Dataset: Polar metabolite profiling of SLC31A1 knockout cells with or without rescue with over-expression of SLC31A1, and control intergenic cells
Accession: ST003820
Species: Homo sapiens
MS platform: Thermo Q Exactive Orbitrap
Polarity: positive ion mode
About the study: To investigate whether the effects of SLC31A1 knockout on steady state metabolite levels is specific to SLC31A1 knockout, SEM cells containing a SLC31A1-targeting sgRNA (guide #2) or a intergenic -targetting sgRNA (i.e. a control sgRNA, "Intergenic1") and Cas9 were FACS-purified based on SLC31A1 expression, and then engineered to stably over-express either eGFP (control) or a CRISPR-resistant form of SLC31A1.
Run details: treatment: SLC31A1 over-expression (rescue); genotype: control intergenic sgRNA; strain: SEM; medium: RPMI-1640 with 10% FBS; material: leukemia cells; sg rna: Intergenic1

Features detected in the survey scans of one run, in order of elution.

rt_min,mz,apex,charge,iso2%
2.67,95.024,2.8e5,-,-
2.67,205.093,2.4e5,-,-
2.67,156.991,1.7e5,-,-
2.70,116.016,4.9e5,-,-
2.70,325.123,4.6e5,-,-
2.70,107.060,3.3e5,-,-
2.70,345.150,2.5e5,-,-
2.70,128.143,1.7e5,-,-
2.73,101.071,2.0e6,-,-
2.73,115.050,1.5e6,-,-
2.73,126.102,1.5e6,-,-
2.73,397.156,1.4e6,-,-
2.73,95.060,1.2e6,-,-
2.73,208.016,1.1e6,-,-
2.73,119.081,1.0e6,-,-
2.73,128.082,8.1e5,-,-
2.73,157.170,7.6e5,-,-
2.73,153.113,7.5e5,-,-
2.73,128.118,7.4e5,-,-
2.73,87.055,6.4e5,-,-
2.73,210.013,3.9e5,-,-
2.73,415.145,3.6e5,-,-
2.73,331.113,3.6e5,-,-
2.73,206.139,3.1e5,-,-
2.73,213.123,3.1e5,-,-
2.73,257.064,3.1e5,-,-
2.73,802.596,2.6e5,-,-
2.73,162.066,2.6e5,-,-
2.73,167.118,2.5e5,-,-
2.73,415.180,2.3e5,-,-
2.73,86.096,2.1e5,-,-
2.73,253.191,2.1e5,-,-
2.73,172.072,1.9e5,-,-
2.73,132.065,1.9e5,-,-
2.75,158.056,7.9e5,-,-
2.75,115.032,7.6e5,-,-
2.75,185.128,6.6e5,-,-
2.75,147.113,2.0e5,-,-
2.78,200.078,4.0e5,-,-
2.78,129.102,3.7e5,-,-
2.81,140.082,2.3e6,-,-
2.81,154.097,1.9e6,-,-
2.81,163.098,1.9e6,-,-
2.81,149.082,1.7e6,-,-
2.81,179.093,1.5e6,-,-
2.81,193.108,1.4e6,-,-
2.81,175.098,1.4e6,-,-
2.81,131.081,1.2e6,-,-
2.81,202.108,1.2e6,-,-
2.81,139.098,1.2e6,-,-
2.81,220.119,1.2e6,-,-
2.81,181.108,1.2e6,-,-
2.81,123.066,1.2e6,-,-
2.81,164.082,1.2e6,-,-
2.81,165.113,1.1e6,-,-
2.81,155.092,1.1e6,-,-
2.81,164.093,1.1e6,-,-
2.81,161.082,1.0e6,-,-
2.81,150.103,1.0e6,-,-
2.81,205.108,9.7e5,-,-
2.81,138.066,9.6e5,-,-
2.81,177.113,8.9e5,-,-
2.81,178.109,8.7e5,-,-
2.81,168.113,8.7e5,-,-
2.81,176.093,8.5e5,-,-
2.81,232.119,8.4e5,-,-
2.81,169.108,8.4e5,-,-
2.81,156.077,7.0e5,-,-
2.81,134.071,6.9e5,-,-
2.81,165.077,6.9e5,-,-
2.81,218.104,6.6e5,-,-
2.81,189.113,6.0e5,-,-
2.81,192.124,5.3e5,-,-
2.81,231.135,4.6e5,-,-
2.81,217.108,4.5e5,-,-
2.81,121.076,3.9e5,-,-
2.81,230.140,3.8e5,-,-
2.81,120.056,3.7e5,-,-
2.81,171.088,3.7e5,-,-
2.81,145.097,3.3e5,-,-
2.81,205.097,2.9e5,-,-
2.81,233.103,2.3e5,-,-
2.81,193.159,2.2e5,-,-
2.81,279.159,2.1e5,-,-
2.81,244.263,2.1e5,-,-
2.81,290.269,2.1e5,-,-
2.81,225.160,1.9e5,-,-
2.83,298.097,2.4e6,1,-
2.83,261.130,1.3e6,-,-
2.83,293.157,1.1e6,-,-
2.83,159.088,7.7e5,-,-
2.83,169.061,7.0e5,-,-
2.83,199.108,4.9e5,-,-
2.83,192.077,3.5e5,-,-
2.83,130.061,3.0e5,-,-
2.86,294.054,1.7e6,1,-
2.86,297.995,6.7e5,-,-
2.86,140.034,3.6e5,-,-
2.86,336.326,2.6e5,-,-
2.86,240.142,2.5e5,-,-
